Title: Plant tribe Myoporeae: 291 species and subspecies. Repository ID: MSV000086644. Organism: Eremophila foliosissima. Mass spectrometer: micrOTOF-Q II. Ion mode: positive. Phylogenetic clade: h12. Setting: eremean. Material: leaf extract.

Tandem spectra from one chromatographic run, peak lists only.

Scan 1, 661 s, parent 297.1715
69.0708:12 79.0534:9 81.0670:10 93.0682:27 95.0847:17 105.0708:18 107.0836:16 119.0844:100 121.1036:11 129.0700:13 131.0872:16 143.0841:28 145.0968:19 157.0996:27 159.1125:18 161.1331:10 169.1043:9 171.1169:18 187.0757:10 195.1145:18 197.1322:20 211.1092:12 215.1110:11 217.1215:11 225.1290:10 243.1366:12 253.1932:21 281.1948:17

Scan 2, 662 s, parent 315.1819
69.0688:13 79.0528:16 81.0704:20 91.0518:17 93.0689:38 105.0713:25 107.0849:20 119.0868:100 121.0627:27 121.1012:61 131.0845:25 135.0792:14 143.0811:22 145.1011:28 146.1067:12 147.0777:12 148.0871:17 157.1011:21 159.1179:39 169.1007:17 171.1210:16 185.1319:18 195.1197:13 197.1323:14 211.1104:12 213.1261:31 227.1386:14 271.2017:12

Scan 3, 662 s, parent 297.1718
93.0698:24 95.0842:20 105.0695:18 107.0820:15 117.0709:9 119.0858:100 120.0879:15 121.1012:19 131.0849:9 143.0855:23 145.1020:17 155.0837:14 157.1008:23 159.1171:11 169.1018:14 171.1157:9 183.1155:12 185.1405:11 187.0700:9 187.1155:12 195.1189:21 197.1302:20 209.1360:9 211.1118:24 223.1135:9 225.1404:10 243.1395:9 281.1986:11

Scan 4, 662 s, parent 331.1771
69.0675:5 79.0531:4 81.0706:3 91.0552:5 93.0702:21 105.0706:10 107.0850:4 109.0272:3 109.0632:5 119.0852:77 120.0921:4 121.1007:100 122.1029:4 133.1030:3 135.0791:13 143.0804:5 145.1025:5 151.0764:6 157.1028:5 159.1122:8 165.0868:3 183.1157:4 195.1137:3 197.1329:4 203.1062:4 211.1104:7 221.1207:3 297.1787:4

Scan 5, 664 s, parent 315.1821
71.0493:11 81.0697:16 91.0534:16 93.0681:25 105.0697:40 107.0866:22 117.0697:12 119.0849:100 120.0904:13 121.1008:69 135.0780:12 143.0885:12 145.1009:37 155.0839:12 157.1000:22 159.0786:16 159.1182:42 161.0910:13 169.0972:13 183.1170:22 185.1309:28 187.1476:13 195.1122:19 199.1493:19 213.1246:47 227.1400:20 271.2033:18 299.2005:14

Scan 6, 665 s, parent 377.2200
93.0688:21 95.0860:10 105.0676:16 107.0849:14 119.0845:67 121.1010:82 122.1053:10 135.1167:11 145.1021:25 157.1025:26 159.1151:17 169.1004:9 173.1303:14 185.1312:26 195.1122:10 197.1366:10 199.1507:14 213.1277:30 214.1308:11 243.1337:10 243.1739:11 253.1936:22 271.2038:100 272.2083:19 281.1864:9 299.1980:50 300.2021:15 317.2086:31

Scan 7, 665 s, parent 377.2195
81.0701:10 93.0698:20 95.0850:10 99.0797:11 105.0697:16 107.0851:9 119.0851:65 121.1013:98 122.1024:9 145.1026:20 157.1017:15 159.1178:22 161.1336:8 169.0988:10 185.1318:26 195.1120:8 197.1305:19 199.1494:25 213.1298:36 243.1716:15 253.1925:30 271.2061:100 272.2063:24 281.1891:19 299.1977:50 300.2068:10 317.2106:51 318.2140:9

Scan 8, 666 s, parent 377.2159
81.0706:15 93.0695:8 105.0703:9 119.0864:54 121.1023:72 135.1164:10 145.1013:22 157.0986:20 159.1180:26 171.1158:8 173.1315:11 175.0734:9 183.1201:8 185.1335:23 187.1480:9 199.1456:12 213.1245:29 214.1357:9 243.1709:14 253.1925:39 254.1988:12 255.2106:8 271.2042:100 272.2090:15 281.1919:8 299.2003:42 300.1969:11 317.2110:31

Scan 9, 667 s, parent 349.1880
91.0547:9 93.0694:16 105.0684:9 107.0856:9 109.0655:11 119.0854:37 121.1006:100 122.1046:12 131.0826:5 135.0785:16 137.0945:11 143.0854:5 145.0984:10 147.0797:20 147.1127:6 149.0969:9 151.0748:13 159.1154:9 163.0774:6 165.0898:10 175.1125:7 187.1134:10 191.0664:8 197.1278:6 209.1248:7 267.1705:5 285.1745:5 295.1730:8

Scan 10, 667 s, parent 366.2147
81.0696:14 93.0698:20 95.0828:6 105.0712:6 107.0854:6 109.1060:7 119.0842:19 121.1013:100 122.1058:13 131.0852:10 133.0995:8 135.0810:20 137.0927:7 147.0805:17 151.0732:11 153.0859:6 159.0794:12 159.1143:15 161.0935:6 163.0745:9 165.0950:9 167.1080:7 205.1140:6 267.1836:6 285.1780:6 295.1688:13 313.1744:11 331.1924:9

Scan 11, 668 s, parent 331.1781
79.0538:6 81.0696:4 91.0535:6 93.0698:22 95.0847:6 105.0695:9 107.0840:5 109.0623:4 119.0855:25 121.0656:4 121.1010:100 131.0860:3 133.0628:3 135.0800:11 143.0869:4 145.1012:9 147.0824:6 151.0750:7 157.1000:3 159.0837:4 159.1154:9 161.0918:4 161.1322:4 165.0879:5 195.1133:4 203.1070:3 225.1245:4 245.1187:3

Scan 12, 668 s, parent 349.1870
79.0534:7 81.0708:6 91.0539:3 93.0704:20 105.0695:7 107.0854:6 109.1050:3 119.0865:21 121.0999:100 122.1083:9 135.0840:6 143.0837:4 147.0803:10 151.0753:13 159.0836:3 159.1172:4 163.0735:6 165.0886:5 169.0853:5 175.1112:4 187.1127:4 191.0715:3 195.1231:5 227.1028:3 243.1366:4 267.1716:5 295.1759:6 313.1752:3

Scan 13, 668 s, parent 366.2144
79.0573:6 93.0693:10 107.0886:7 109.0642:5 119.0851:17 121.1017:100 122.1090:6 133.1017:5 135.0783:13 145.0987:8 147.0798:17 151.0773:15 159.0777:13 159.1157:9 161.0990:8 163.0724:6 165.0911:12 167.1089:5 175.1109:6 177.0863:8 187.1165:8 197.1327:6 267.1754:10 285.1825:11 295.1627:7 313.1783:11 314.1856:7 331.1866:6

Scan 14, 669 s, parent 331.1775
79.0540:5 81.0701:7 91.0543:9 93.0698:21 95.0839:4 105.0697:11 107.0869:7 117.0677:4 119.0858:29 121.0649:6 121.1012:100 122.1042:6 123.0807:5 131.0858:5 133.0662:4 133.0990:5 135.0797:15 143.0844:4 145.1025:5 147.0801:8 151.0750:10 157.0994:5 159.0805:7 159.1156:13 161.0954:4 165.0908:5 187.1124:5 211.1115:4

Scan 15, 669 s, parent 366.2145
81.0689:7 93.0734:15 105.0698:10 107.0857:9 119.0885:15 121.0619:8 121.1009:100 122.1049:12 123.0776:6 133.0996:7 135.0795:18 147.0798:24 149.0939:8 151.0736:8 153.0947:7 159.0788:18 159.1178:14 165.0869:12 173.0927:6 175.1129:7 187.1095:7 211.1069:6 267.1714:6 285.1766:9 295.1672:11 297.1896:7 313.1768:17 331.1889:7

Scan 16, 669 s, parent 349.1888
81.0717:5 91.0529:6 93.0703:18 95.0836:3 105.0691:6 107.0852:6 109.0254:4 119.0865:20 121.1014:100 122.1059:8 123.0396:4 123.0789:4 135.0806:8 143.0836:4 147.0781:4 151.0753:15 152.0800:3 153.0553:3 159.1150:5 165.0887:5 169.0860:3 175.1102:4 181.0900:3 187.1042:4 203.1181:3 227.1054:3 295.1714:6 313.1736:3

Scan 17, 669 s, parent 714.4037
121.0997:4 313.1787:4 331.1896:100 332.1941:23 333.2049:4 349.2020:8 351.2228:2 366.2255:10

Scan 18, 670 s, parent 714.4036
313.1752:5 331.1899:100 332.1917:21 333.1992:5 349.1999:9 366.2271:13 367.2295:3

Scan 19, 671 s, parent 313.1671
81.0694:21 91.0522:20 93.0700:22 95.0827:17 105.0676:16 107.0810:17 119.0865:44 120.0861:11 121.1031:19 131.0852:15 133.0694:13 135.0784:23 145.0982:14 147.0815:50 148.0889:100 151.1044:12 157.1026:15 159.0800:77 159.1115:25 160.0835:31 161.1403:14 173.0955:12 183.1211:12 185.1315:11 187.1122:13 199.1109:20 242.1217:13 267.1658:12

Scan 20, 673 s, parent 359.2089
81.0691:41 91.0524:14 93.0698:17 95.0842:18 105.0699:20 107.0825:21 109.1012:14 119.0851:57 120.0893:15 121.1016:100 135.1171:18 145.1033:17 146.1076:12 147.1164:20 157.1056:14 159.1180:21 161.1313:14 165.0946:9 171.1261:10 173.0944:10 177.0881:14 185.1312:22 197.1313:19 211.1486:16 253.1919:61 281.1864:11 299.2019:21 346.0685:14

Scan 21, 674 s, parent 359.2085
79.0540:16 81.0713:14 93.0686:20 95.0844:11 105.0691:16 107.0848:13 109.1005:18 117.0705:11 119.0858:62 120.0873:15 121.1009:100 122.1049:12 133.1033:11 143.0847:10 145.1021:17 147.1192:12 157.1024:11 159.1184:15 161.1278:11 169.1036:10 197.1335:26 231.1379:15 243.1358:12 253.1936:42 254.1985:12 271.2051:14 281.1907:10 299.2034:12

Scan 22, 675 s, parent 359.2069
81.0682:10 93.0709:21 95.0894:10 105.0679:22 107.0845:20 119.0852:48 120.0893:13 121.1008:100 122.1071:10 131.0874:10 133.0999:10 145.1010:14 147.1136:7 157.1089:8 159.1179:20 173.0573:7 197.1304:13 198.1348:10 213.1735:10 227.1646:8 231.1431:9 253.1941:39 271.2014:11 281.1853:7 299.1995:7 299.2299:9 328.0571:7 346.0616:10

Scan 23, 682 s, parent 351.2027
81.0677:15 93.0690:17 95.0861:12 105.0704:19 107.0839:10 109.0641:17 119.0855:18 121.1017:100 122.1041:12 123.1130:11 135.0773:10 135.1167:12 145.1003:16 147.0809:9 151.0750:32 157.1037:22 159.1160:20 163.1117:8 169.0957:10 187.1092:14 195.1133:8 197.1264:8 213.1236:10 241.1186:11 269.1871:13 289.1834:8 297.1818:13 315.1940:9

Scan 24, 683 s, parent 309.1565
79.0537:5 81.0706:5 91.0523:4 93.0699:22 105.0686:9 107.0865:5 119.0860:8 121.1014:100 122.1045:10 123.1156:8 131.0887:4 135.0797:7 143.0831:5 157.1008:6 159.1176:7 171.0809:4 185.1306:6 195.1149:7 199.1122:4 209.1299:4 213.0900:6 213.1292:18 214.1262:4 215.1013:11 227.1453:11 231.1351:4 245.1555:5 255.1363:13

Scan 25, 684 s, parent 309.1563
79.0550:6 81.0703:4 91.0521:4 93.0703:19 105.0692:8 107.0849:5 119.0856:10 121.1006:100 122.1042:9 123.1165:7 135.0825:5 143.0821:5 145.1004:6 157.1003:4 159.1171:10 171.0789:4 185.1012:3 185.1326:3 187.1103:3 195.1178:5 209.1329:5 211.1107:3 213.1258:18 215.1085:8 227.1415:10 231.1357:5 255.1370:15 273.1465:4

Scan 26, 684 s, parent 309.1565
79.0525:4 81.0684:7 91.0545:4 93.0696:18 105.0700:10 107.0843:4 119.0874:11 121.1012:100 122.1037:13 123.1160:10 135.0821:9 143.0838:4 145.1004:5 157.1012:5 159.1159:12 169.1014:4 171.0808:4 185.1310:4 195.1152:8 209.1320:4 213.0942:6 213.1275:22 214.1305:4 215.1055:8 227.1416:17 231.1345:7 255.1377:15 273.1459:4

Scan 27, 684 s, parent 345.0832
93.0721:5 107.0819:7 119.0855:9 121.0709:5 133.0606:5 135.0797:11 143.0810:5 147.0860:7 149.0600:6 163.0782:8 175.0757:16 225.0926:9 227.1072:5 253.1161:5 269.0476:22 284.0681:20 284.1310:7 287.0508:39 288.0551:5 295.0560:15 311.0602:22 312.0626:100 313.0624:30 315.0584:11 329.0688:62 329.1649:7 330.0777:55 331.0821:16

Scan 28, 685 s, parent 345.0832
81.0686:3 121.1015:3 135.0782:5 147.0800:4 159.0780:3 165.0879:3 175.0768:4 175.1040:4 197.0920:3 225.0927:4 241.0438:3 255.0977:3 269.0423:10 284.0679:15 287.0553:28 288.0605:7 295.0598:17 296.0616:4 300.0631:4 311.0544:29 312.0607:100 313.0623:18 314.0657:3 315.0445:18 316.0522:4 329.0624:52 330.0713:60 331.0793:11

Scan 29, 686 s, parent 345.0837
105.0699:3 119.0834:3 135.0801:5 151.0753:3 159.0783:3 163.0759:6 175.0770:5 175.1063:4 187.1072:3 225.0916:3 269.0435:10 284.0698:14 284.1956:3 285.0735:3 287.0539:30 288.0558:5 295.0633:20 296.0607:5 297.0492:3 300.0647:3 311.0563:30 312.0611:100 313.0670:19 315.0536:14 316.0424:4 329.0640:54 330.0714:68 331.0750:8

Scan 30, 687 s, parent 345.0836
121.0283:4 121.0968:3 135.0807:5 151.0713:3 165.0830:2 254.0542:2 266.0548:4 269.0421:11 284.0693:10 285.0710:4 287.0507:30 288.0560:6 288.1166:3 295.0580:22 296.0599:4 300.0621:4 301.0708:4 311.0551:22 312.0606:100 312.1893:2 313.0625:18 314.0708:4 315.0454:16 316.0476:4 329.0660:42 330.0701:60 331.0744:13 332.0727:3
